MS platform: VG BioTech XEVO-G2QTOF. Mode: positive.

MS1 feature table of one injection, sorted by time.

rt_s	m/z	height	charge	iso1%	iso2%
228	159.965	2.9e2	-	-	-
229	477.182	2.7e2	-	-	-
229	235.185	5.3e2	-	-	-
229	128.951	4.2e2	-	-	-
231	799.362	3.0e2	1	74	-
231	130.966	5.7e2	-	-	-
231	207.066	4.4e2	-	-	-
231	113.965	3.5e2	-	-	-
231	159.967	3.0e2	-	-	-
231	158.006	3.2e2	-	-	-
231	425.161	5.8e2	-	-	-
231	151.075	5.0e2	-	-	-
231	369.192	5.2e2	1	26	-
231	109.064	4.1e2	-	-	-
231	318.138	4.1e2	-	-	-
231	182.986	3.0e2	-	-	-
232	425.153	5.1e2	-	-	-
232	189.125	4.3e2	-	-	-
232	799.355	4.4e2	-	-	-
232	369.187	3.6e2	-	-	-
232	141.959	4.0e2	-	-	-
232	199.990	3.4e2	-	-	-
233	207.062	3.3e2	-	-	-
233	175.118	3.1e2	-	-	-
233	158.003	5.2e2	-	-	-
233	128.951	4.0e2	-	-	-
233	171.148	2.9e2	-	-	-
233	171.996	2.7e2	-	-	-
234	182.984	2.7e2	-	-	-
235	207.068	2.6e2	-	-	-
235	158.004	3.6e2	-	-	-
235	141.959	3.4e2	-	-	-
235	207.140	5.9e2	-	-	-
236	112.017	3.6e2	-	-	-
236	387.142	3.4e2	-	-	-
236	182.984	3.1e2	-	-	-
236	279.093	2.9e2	-	-	-
236	171.150	2.7e2	-	-	-
237	171.995	2.8e2	-	-	-
237	141.958	4.2e2	-	-	-
